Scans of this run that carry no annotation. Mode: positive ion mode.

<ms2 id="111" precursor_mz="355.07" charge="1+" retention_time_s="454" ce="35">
<mzs>267.02 284.97 339.06</mzs>
<intensities>10000 1702 378</intensities>
</ms2>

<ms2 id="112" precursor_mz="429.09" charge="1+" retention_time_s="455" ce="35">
<mzs>319.01 335.01 341.13 352.82 358.42</mzs>
<intensities>561 2247 10000 327 1290</intensities>
</ms2>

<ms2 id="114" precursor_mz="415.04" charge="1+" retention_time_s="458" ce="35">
<mzs>321.24 327.00 344.25 344.94 396.97 399.15</mzs>
<intensities>301 10000 457 735 408 405</intensities>
</ms2>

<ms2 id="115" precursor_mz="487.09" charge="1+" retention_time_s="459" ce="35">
<mzs>249.33 373.32 391.78 392.89 399.06 410.87 469.07</mzs>
<intensities>395 345 425 10000 1815 2681 1444</intensities>
</ms2>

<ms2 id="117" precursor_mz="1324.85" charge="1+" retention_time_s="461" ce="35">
<mzs>971.02 1064.85 1096.91 1136.82 1154.99 1192.46 1210.72 1230.28 1230.95 1247.58 1248.51 1249.36 1252.49 1266.23 1306.05</mzs>
<intensities>1130 2600 388 2493 1172 508 1042 4180 10000 973 2452 786 361 695 378</intensities>
</ms2>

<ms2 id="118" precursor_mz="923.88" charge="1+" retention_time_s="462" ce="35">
<mzs>735.04 756.90 758.13 788.01 790.78 792.04 808.25 809.01 809.80 828.79 829.92 847.39 865.17 866.83 882.98 887.18 888.08 888.75 905.03 906.06 906.81 923.55</mzs>
<intensities>1929 1641 2727 1914 3164 1309 2849 4080 2820 6270 10000 3838 1495 1476 1411 2423 3567 1520 8770 5649 1941 2333</intensities>
</ms2>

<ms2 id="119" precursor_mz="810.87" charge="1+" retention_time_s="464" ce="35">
<mzs>716.83 774.76 791.29 791.91 792.82 793.92 809.18 810.79</mzs>
<intensities>1251 485 597 8018 10000 397 409 1373</intensities>
</ms2>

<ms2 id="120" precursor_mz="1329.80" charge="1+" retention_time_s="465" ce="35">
<mzs>1065.61 1068.66 1070.04 1100.39 1101.00 1121.86 1138.88 1140.73 1142.02 1163.82 1192.94 1196.96 1214.60 1216.68 1234.72 1235.83 1252.29 1253.26 1254.17 1260.76 1270.88 1310.74</mzs>
<intensities>1084 969 1123 616 2255 971 828 2878 632 878 986 690 5723 1169 10000 3909 790 1439 1814 1342 1390 1661</intensities>
</ms2>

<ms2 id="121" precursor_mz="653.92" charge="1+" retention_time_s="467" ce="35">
<mzs>487.01 490.85 520.00 522.90 538.94 539.90 557.00 557.95 559.10 560.09 569.03 572.90 574.53 576.98 577.88 583.04 587.74 595.44 633.06 634.68 636.20 653.68</mzs>
<intensities>2236 980 1183 3223 1060 10000 2864 1880 9590 8857 869 1106 1379 4011 2266 1213 2164 876 1221 1296 4026 783</intensities>
</ms2>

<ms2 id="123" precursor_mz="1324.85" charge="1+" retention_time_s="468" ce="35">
<mzs>970.95 1064.80 1136.80 1155.33 1158.65 1209.30 1210.70 1230.10 1230.72 1247.23 1248.38 1249.39</mzs>
<intensities>508 1608 2666 526 338 509 558 575 10000 362 2300 883</intensities>
</ms2>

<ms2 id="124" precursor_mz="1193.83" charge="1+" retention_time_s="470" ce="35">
<mzs>889.57 971.10 981.88 985.01 985.98 1003.61 1004.79 1005.85 1027.30 1078.81 1079.71 1091.09 1098.32 1098.95 1099.76 1100.94 1114.44 1134.72 1174.39 1175.52 1194.03</mzs>
<intensities>993 313 756 699 379 1169 1449 1228 388 3586 3860 750 1039 2925 10000 349 1147 464 1887 348 834</intensities>
</ms2>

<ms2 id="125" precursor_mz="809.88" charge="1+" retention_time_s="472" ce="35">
<mzs>716.93 774.63 791.22 791.92 792.80 809.69</mzs>
<intensities>1054 458 574 9980 10000 1733</intensities>
</ms2>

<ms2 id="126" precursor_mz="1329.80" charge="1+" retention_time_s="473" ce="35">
<mzs>789.11 1049.77 1064.84 1068.91 1082.99 1100.81 1112.89 1118.47 1122.01 1134.98 1140.76 1162.60 1214.67 1215.62 1232.44 1234.70 1235.71 1253.00 1255.71 1310.85 1312.13 1313.24</mzs>
<intensities>424 450 638 414 643 1550 870 409 491 490 2837 588 6577 2583 754 10000 3752 995 721 698 412 679</intensities>
</ms2>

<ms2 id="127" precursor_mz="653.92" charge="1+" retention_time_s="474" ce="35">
<mzs>306.96 373.94 402.07 410.90 465.11 487.28 488.13 494.92 521.85 522.97 539.14 540.08 558.39 559.22 560.01 560.81 575.68 576.53 577.84 581.02 634.91 636.00</mzs>
<intensities>503 999 750 3154 645 2754 884 1329 752 2690 5127 4739 7744 10000 7598 1881 1279 998 1708 1061 4939 4302</intensities>
</ms2>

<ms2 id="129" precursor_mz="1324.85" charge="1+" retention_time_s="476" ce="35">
<mzs>970.91 1042.64 1064.84 1136.65 1159.03 1209.95 1230.69 1248.54 1249.28 1250.19</mzs>
<intensities>893 465 1514 2024 345 329 10000 1760 389 395</intensities>
</ms2>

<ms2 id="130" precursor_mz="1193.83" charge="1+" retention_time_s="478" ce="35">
<mzs>790.60 870.02 933.79 951.20 952.29 970.26 986.04 1004.69 1005.35 1005.97 1023.84 1035.65 1060.75 1078.94 1079.70 1081.06 1098.57 1099.70 1117.86 1148.51 1174.94 1175.78</mzs>
<intensities>2520 1230 1154 2422 919 1064 1465 921 3398 4336 2935 2098 2761 8071 1538 1946 9438 10000 2191 2113 2854 3232</intensities>
</ms2>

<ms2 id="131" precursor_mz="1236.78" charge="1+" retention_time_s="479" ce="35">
<mzs>810.53 954.90 976.76 990.82 992.85 1008.19 1009.03 1011.26 1048.66 1086.75 1097.89 1104.60 1118.77 1122.58 1141.10 1141.76 1142.85 1159.57 1160.62 1215.41 1218.43</mzs>
<intensities>356 332 573 2083 545 479 661 557 1365 2766 404 1974 327 1698 1489 1469 10000 330 2227 984 361</intensities>
</ms2>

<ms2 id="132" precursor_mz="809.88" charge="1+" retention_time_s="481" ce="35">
<mzs>716.94 774.82 791.91 792.86 793.93 809.83</mzs>
<intensities>782 550 8848 10000 308 1831</intensities>
</ms2>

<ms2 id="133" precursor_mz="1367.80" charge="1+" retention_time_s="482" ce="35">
<mzs>918.77 1013.19 1084.87 1086.92 1106.54 1138.33 1175.71 1178.86 1195.00 1197.12 1200.76 1230.26 1252.70 1253.74 1255.58 1269.69 1272.67 1273.90 1290.05 1290.76 1349.10</mzs>
<intensities>373 524 452 390 529 763 428 2333 361 789 436 524 1641 408 312 574 10000 3770 667 508 430</intensities>
</ms2>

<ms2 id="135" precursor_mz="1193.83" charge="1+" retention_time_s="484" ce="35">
<mzs>700.05 933.37 963.06 965.04 1005.42 1006.06 1007.71 1027.04 1060.67 1067.60 1078.77 1079.83 1094.41 1096.55 1098.87 1099.71 1102.89 1108.02 1117.65 1158.39 1163.76 1176.07</mzs>
<intensities>515 531 1172 3083 3181 1382 956 638 2131 958 4250 5693 703 828 9980 10000 666 1940 4480 764 963 1990</intensities>
</ms2>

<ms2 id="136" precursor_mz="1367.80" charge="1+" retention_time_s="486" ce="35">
<mzs>990.80 1012.87 1024.33 1064.86 1102.84 1124.63 1178.69 1179.77 1196.73 1216.97 1252.67 1270.29 1272.82 1273.78 1290.66 1292.00 1309.90 1313.04 1340.81 1346.83 1348.69</mzs>
<intensities>1069 429 324 533 571 793 3142 1265 728 626 3347 765 10000 3701 707 787 367 357 439 376 495</intensities>
</ms2>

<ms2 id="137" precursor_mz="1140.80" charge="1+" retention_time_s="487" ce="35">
<mzs>793.25 894.73 898.89 952.39 970.61 974.68 990.68 991.38 992.54 1008.69 1026.52 1027.16 1028.99 1045.73 1046.77 1064.17 1065.14 1067.28 1086.49 1103.74 1104.45 1122.77</mzs>
<intensities>643 3035 756 927 688 2030 5132 1024 609 1381 1819 1566 647 1334 10000 1161 1404 646 2827 1177 1212 3086</intensities>
</ms2>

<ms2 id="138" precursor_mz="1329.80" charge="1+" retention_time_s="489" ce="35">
<mzs>875.09 1069.03 1100.47 1120.85 1121.65 1123.91 1140.73 1142.22 1158.41 1162.87 1177.43 1197.02 1215.02 1215.91 1232.70 1233.61 1234.62 1235.62 1253.43 1254.05 1293.24 1309.19</mzs>
<intensities>679 871 3323 3962 605 939 1566 1181 1081 853 526 2230 8979 991 1331 2034 10000 5737 494 383 616 701</intensities>
</ms2>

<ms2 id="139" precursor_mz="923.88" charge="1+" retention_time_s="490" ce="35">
<mzs>695.32 697.10 734.91 736.15 763.07 790.83 792.00 808.99 810.08 827.92 828.84 829.89 832.42 847.39 851.93 862.10 868.94 886.77 887.85 904.81 905.89 907.11</mzs>
<intensities>1511 829 904 1407 1216 1948 2561 9834 2430 2756 10000 9790 1011 2561 1997 3186 1373 2600 3513 8560 7261 1744</intensities>
</ms2>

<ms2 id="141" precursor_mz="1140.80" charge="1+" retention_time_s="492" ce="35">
<mzs>629.86 832.63 952.71 990.68 1008.54 1009.19 1025.86 1026.84 1043.67 1046.56 1047.38 1064.82 1086.52 1100.76 1104.57 1105.27 1122.68</mzs>
<intensities>393 538 1440 5400 1489 1136 814 1895 593 10000 507 322 2006 527 2079 303 1569</intensities>
</ms2>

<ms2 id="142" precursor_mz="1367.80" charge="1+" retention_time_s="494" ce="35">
<mzs>1106.74 1138.79 1178.79 1179.70 1252.50 1253.63 1272.61 1273.63 1284.57 1290.45 1291.35 1330.31</mzs>
<intensities>356 390 1831 818 1876 353 10000 2500 573 481 970 522</intensities>
</ms2>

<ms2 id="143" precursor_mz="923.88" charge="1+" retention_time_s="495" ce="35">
<mzs>663.89 671.24 735.70 756.92 771.75 786.80 790.73 791.73 809.05 809.94 826.37 828.97 830.01 830.66 846.43 852.18 866.71 886.83 887.60 905.23 906.03 906.94</mzs>
<intensities>1342 824 2396 997 1235 1015 1654 3281 10000 3018 1069 8770 7358 804 978 872 901 2930 1281 6602 1614 1063</intensities>
</ms2>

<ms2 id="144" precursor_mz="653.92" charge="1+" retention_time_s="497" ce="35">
<mzs>395.01 397.08 414.79 449.77 499.53 539.33 540.10 556.01 557.25 558.98 559.86 569.24 576.61 577.93 594.78 598.44 623.69 628.83 632.86 634.98 635.95 636.87</mzs>
<intensities>1274 2496 1630 1191 1271 5234 1931 1210 2676 8843 10000 1209 2908 2085 1216 2396 1609 1732 2217 6958 2764 4097</intensities>
</ms2>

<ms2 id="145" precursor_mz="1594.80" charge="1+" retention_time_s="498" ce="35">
<mzs>1311.57 1312.79 1386.67 1406.30 1406.96 1422.42 1428.44 1443.88 1480.63 1498.67 1500.58 1522.33</mzs>
<intensities>1064 2869 7393 1216 1237 715 956 1862 10000 977 4861 1672</intensities>
</ms2>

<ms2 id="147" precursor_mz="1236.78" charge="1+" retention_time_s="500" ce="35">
<mzs>882.80 930.94 976.85 990.82 992.95 1008.31 1028.20 1044.87 1047.73 1048.87 1066.45 1070.82 1086.49 1087.25 1104.72 1106.18 1122.73 1140.36 1142.73 1160.25 1161.08 1174.45</mzs>
<intensities>455 373 574 1943 908 1538 1120 526 798 587 377 661 2106 647 1949 329 1088 328 10000 1842 394 404</intensities>
</ms2>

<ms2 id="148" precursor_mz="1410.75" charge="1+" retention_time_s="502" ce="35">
<mzs>944.76 1064.89 1150.71 1169.86 1190.20 1205.85 1221.83 1222.80 1239.87 1242.80 1245.03 1258.73 1277.43 1296.73 1299.01 1315.70 1316.83 1334.02 1334.71 1335.39 1352.13 1391.46</mzs>
<intensities>742 765 2397 1840 688 1537 1338 4963 988 2383 912 1220 2343 745 1093 9580 10000 1281 931 1155 2306 2068</intensities>
</ms2>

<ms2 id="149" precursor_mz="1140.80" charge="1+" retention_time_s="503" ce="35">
<mzs>676.93 710.91 878.66 938.04 952.91 970.90 974.52 990.55 992.95 1005.27 1008.76 1025.79 1028.96 1044.42 1046.17 1046.78 1064.80 1086.78 1087.52 1104.66 1120.78 1122.35</mzs>
<intensities>793 889 953 793 3376 895 750 8447 1024 1731 5562 1722 2142 1670 4292 10000 1840 1046 1870 3687 775 1772</intensities>
</ms2>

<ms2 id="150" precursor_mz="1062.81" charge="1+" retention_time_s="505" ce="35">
<mzs>874.73 930.81 948.53 968.00 968.85 986.65</mzs>
<intensities>2937 695 416 767 10000 684</intensities>
</ms2>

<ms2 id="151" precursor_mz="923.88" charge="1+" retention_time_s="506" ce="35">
<mzs>602.90 643.31 694.57 734.80 735.94 778.06 790.72 809.05 810.00 811.69 813.26 829.05 830.01 847.13 847.94 851.57 877.40 887.20 887.97 904.46 905.38 906.45</mzs>
<intensities>661 820 682 724 715 1084 483 3218 1298 953 1072 10000 2354 1271 919 1219 1545 1040 518 1901 4307 2927</intensities>
</ms2>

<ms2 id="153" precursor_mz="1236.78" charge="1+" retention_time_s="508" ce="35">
<mzs>976.13 976.79 991.04 992.98 1010.54 1028.56 1048.27 1048.95 1067.02 1070.73 1086.06 1086.71 1104.26 1121.68 1122.79 1141.95 1142.62 1143.25 1160.28 1160.99 1161.74 1217.92</mzs>
<intensities>831 787 1121 1549 630 1013 1417 2358 928 602 835 2664 1785 388 1946 2223 10000 657 2314 723 563 591</intensities>
</ms2>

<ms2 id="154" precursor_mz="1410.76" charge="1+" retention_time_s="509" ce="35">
<mzs>998.98 1056.76 1150.47 1166.29 1202.64 1203.42 1221.71 1222.54 1225.86 1239.95 1271.82 1295.57 1296.66 1313.03 1314.60 1315.82 1316.74 1325.04 1329.79 1333.01 1334.40 1391.48</mzs>
<intensities>806 1285 721 561 2052 613 825 5938 1068 2522 676 2988 2549 651 885 7070 10000 1794 702 679 2795 881</intensities>
</ms2>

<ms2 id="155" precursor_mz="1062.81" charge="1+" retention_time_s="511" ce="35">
<mzs>836.70 874.83 930.73 948.80 967.80 968.77 986.75</mzs>
<intensities>372 4097 639 414 695 10000 594</intensities>
</ms2>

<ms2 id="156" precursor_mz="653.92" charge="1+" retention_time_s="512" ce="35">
<mzs>443.06 446.42 451.81 486.86 487.93 510.94 522.94 528.75 538.04 539.48 540.19 550.69 555.95 559.08 559.95 571.02 577.50 616.81 634.92 636.04 637.85 645.04</mzs>
<intensities>1324 1342 662 950 640 1611 3423 1025 1119 9321 2487 1201 2252 10000 1083 1846 1064 1514 1589 1048 793 2068</intensities>
</ms2>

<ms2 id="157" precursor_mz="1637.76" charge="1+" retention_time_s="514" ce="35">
<mzs>1198.96 1218.84 1276.51 1313.04 1376.88 1428.85 1448.55 1449.82 1470.55 1504.83 1522.99 1523.68 1540.76 1542.63 1543.82 1560.61 1561.86 1563.11</mzs>
<intensities>1638 685 1310 1360 857 608 1621 3284 1378 895 1685 425 1223 10000 1333 2935 947 1339</intensities>
</ms2>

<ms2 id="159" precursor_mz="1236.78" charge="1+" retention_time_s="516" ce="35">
<mzs>825.04 882.91 956.95 976.74 990.81 992.61 1008.23 1011.19 1028.62 1048.77 1086.77 1104.57 1122.67 1140.65 1142.66 1160.74 1217.74</mzs>
<intensities>324 399 311 1907 1796 919 539 1020 328 530 1008 2412 3035 393 10000 654 534</intensities>
</ms2>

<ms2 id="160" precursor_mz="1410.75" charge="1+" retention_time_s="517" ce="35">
<mzs>704.95 1092.45 1130.93 1150.66 1164.79 1218.91 1221.41 1222.58 1230.67 1240.71 1244.59 1253.64 1294.69 1296.09 1296.69 1297.83 1313.87 1315.38 1316.59 1331.75 1334.81 1355.44</mzs>
<intensities>383 794 423 2146 453 518 1581 1447 382 2810 586 454 542 1119 2747 916 483 2092 10000 685 1774 482</intensities>
</ms2>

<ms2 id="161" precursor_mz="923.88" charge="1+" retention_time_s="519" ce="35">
<mzs>337.21 664.40 674.81 676.73 735.09 736.02 772.50 790.23 790.96 793.51 808.91 810.03 828.88 830.00 848.10 851.62 868.95 870.93 886.87 904.91 905.91 906.71</mzs>
<intensities>428 450 615 519 708 872 1531 459 967 497 3921 681 10000 5151 1114 1471 556 497 469 7817 2981 2072</intensities>
</ms2>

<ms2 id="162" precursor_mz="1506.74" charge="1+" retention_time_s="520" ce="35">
<mzs>1099.04 1188.36 1224.79 1246.33 1259.71 1278.56 1298.98 1317.92 1318.79 1336.76 1391.73 1392.60 1412.08 1412.75 1428.78 1429.96 1433.63 1434.24</mzs>
<intensities>1807 2344 518 4956 620 765 1530 392 2573 850 2068 1058 10000 9678 429 1799 377 1675</intensities>
</ms2>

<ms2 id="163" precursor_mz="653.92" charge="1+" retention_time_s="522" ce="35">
<mzs>411.79 430.00 487.23 506.12 522.82 539.24 540.11 557.45 558.25 559.12 559.87 575.27 576.88 579.06 581.08 591.10 598.84 635.19 636.15 636.81 639.02 653.71</mzs>
<intensities>670 853 4390 2615 850 10000 4666 2896 1597 5723 3333 1023 3171 671 1571 2025 719 5845 2139 3689 840 1602</intensities>
</ms2>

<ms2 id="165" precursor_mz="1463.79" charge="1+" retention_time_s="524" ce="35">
<mzs>960.24 1109.09 1202.81 1203.67 1221.51 1257.86 1272.91 1274.37 1275.60 1289.10 1292.29 1320.37 1329.91 1348.78 1349.57 1368.41 1369.25 1382.94 1387.03 1388.04 1415.17 1443.21</mzs>
<intensities>687 1249 1293 1262 608 1176 687 3601 674 632 730 617 773 7837 1348 10000 6436 630 1307 2554 829 1913</intensities>
</ms2>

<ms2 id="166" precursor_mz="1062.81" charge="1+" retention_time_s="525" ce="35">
<mzs>836.90 874.70 892.51 896.78 931.07 948.66 968.24 968.91 986.26</mzs>
<intensities>417 4380 334 313 564 850 3237 10000 758</intensities>
</ms2>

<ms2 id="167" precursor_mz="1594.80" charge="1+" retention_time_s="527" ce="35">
<mzs>1240.53 1318.32 1334.18 1390.53 1406.68 1421.70 1428.56 1458.94 1480.64 1500.47 1501.07 1518.09 1576.49</mzs>
<intensities>1368 1002 927 1138 3337 844 1250 762 5981 10000 1365 2345 1631</intensities>
</ms2>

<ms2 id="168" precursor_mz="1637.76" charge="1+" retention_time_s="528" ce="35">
<mzs>1340.92 1354.74 1376.88 1448.89 1449.77 1467.97 1522.92 1542.73 1618.57</mzs>
<intensities>621 1248 821 1594 757 529 1141 10000 1660</intensities>
</ms2>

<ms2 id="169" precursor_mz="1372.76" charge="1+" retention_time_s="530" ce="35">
<mzs>1013.64 1071.15 1110.96 1112.86 1125.68 1130.46 1144.79 1164.65 1184.88 1193.70 1198.20 1199.65 1203.94 1257.45 1258.29 1276.32 1277.44 1278.58 1295.71 1296.43 1317.72 1351.96</mzs>
<intensities>968 1056 406 1583 456 1077 570 867 3450 981 627 877 619 2411 1832 1002 6172 10000 572 3323 1377 417</intensities>
</ms2>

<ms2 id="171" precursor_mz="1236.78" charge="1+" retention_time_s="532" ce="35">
<mzs>954.81 990.76 1008.25 1011.17 1048.82 1049.67 1066.64 1081.95 1086.16 1086.81 1088.90 1103.74 1104.56 1105.35 1122.01 1122.89 1140.46 1141.49 1142.66 1159.83 1160.71 1218.26</mzs>
<intensities>667 975 870 355 668 369 651 406 735 1035 369 493 728 609 609 552 622 943 10000 500 472 655</intensities>
</ms2>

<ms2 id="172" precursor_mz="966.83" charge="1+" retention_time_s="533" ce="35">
<mzs>740.80 742.78 778.90 835.01 852.79 854.62 872.10 872.92 890.37 930.85 948.34</mzs>
<intensities>410 359 1425 997 822 560 1240 10000 746 407 475</intensities>
</ms2>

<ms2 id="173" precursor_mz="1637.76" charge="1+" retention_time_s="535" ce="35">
<mzs>1188.83 1448.64 1449.74 1505.01 1522.89 1542.83 1543.87 1561.16 1617.61</mzs>
<intensities>384 4197 3364 987 1958 10000 950 1494 1895</intensities>
</ms2>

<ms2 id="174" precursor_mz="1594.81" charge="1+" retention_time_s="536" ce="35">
<mzs>1240.69 1312.63 1382.90 1428.56 1479.83 1480.82 1483.53 1498.69 1500.76 1517.52 1518.42 1576.38</mzs>
<intensities>735 1086 359 1895 2397 5962 518 2668 10000 375 791 874</intensities>
</ms2>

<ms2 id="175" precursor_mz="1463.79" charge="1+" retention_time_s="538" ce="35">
<mzs>1104.57 1179.53 1198.55 1201.75 1202.70 1217.13 1233.80 1274.92 1275.95 1293.85 1348.73 1349.66 1368.66 1369.58 1378.17 1402.72 1408.39</mzs>
<intensities>1025 1925 958 757 1936 310 801 2576 905 666 3835 1868 10000 5542 443 897 330</intensities>
</ms2>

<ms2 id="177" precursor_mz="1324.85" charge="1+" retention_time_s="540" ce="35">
<mzs>970.85 1064.82 1136.63 1155.02 1158.71 1210.86 1230.09 1230.71 1248.18 1248.84</mzs>
<intensities>687 1736 2510 346 535 597 2739 10000 464 1729</intensities>
</ms2>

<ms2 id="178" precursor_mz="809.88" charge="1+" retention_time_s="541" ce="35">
<mzs>716.90 774.86 791.84 792.71 793.74 809.85</mzs>
<intensities>467 757 8789 10000 353 1578</intensities>
</ms2>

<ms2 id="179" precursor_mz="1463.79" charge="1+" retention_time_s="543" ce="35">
<mzs>1089.05 1106.16 1108.96 1123.50 1126.07 1149.26 1179.82 1202.61 1216.89 1268.63 1274.97 1275.92 1294.63 1348.68 1349.41 1366.59 1368.86 1369.53 1385.17 1386.87 1390.72 1444.07</mzs>
<intensities>847 1208 1183 908 1021 851 2357 2544 3311 2583 865 3130 1871 10000 2595 8071 6484 4434 872 2715 1641 1178</intensities>
</ms2>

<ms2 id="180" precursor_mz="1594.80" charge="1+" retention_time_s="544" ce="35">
<mzs>1174.07 1365.51 1399.15 1406.04 1428.49 1480.66 1496.78 1498.87 1500.36 1500.99 1519.29 1532.82</mzs>
<intensities>1887 1813 868 1104 1259 8081 2961 1385 10000 2001 2040 1766</intensities>
</ms2>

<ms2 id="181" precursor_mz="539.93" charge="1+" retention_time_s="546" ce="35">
<mzs>445.29 445.94 522.79</mzs>
<intensities>389 1063 10000</intensities>
</ms2>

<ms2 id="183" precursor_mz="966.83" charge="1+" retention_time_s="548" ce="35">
<mzs>778.75 834.78 836.76 852.75 854.75 872.69 930.77 948.67</mzs>
<intensities>930 539 437 983 602 10000 970 927</intensities>
</ms2>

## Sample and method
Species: Homo sapiens
Acquired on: Thermo LTQ XL
Sample: fraction: gel slice P; method: gel loaded with 2ug_Protein; material: sweat; treatment: exercise on treadmill; chromatography: Reversed phase; Easy-Spray PepMap 50µm x 150µm, 100Å, 2µm
Project: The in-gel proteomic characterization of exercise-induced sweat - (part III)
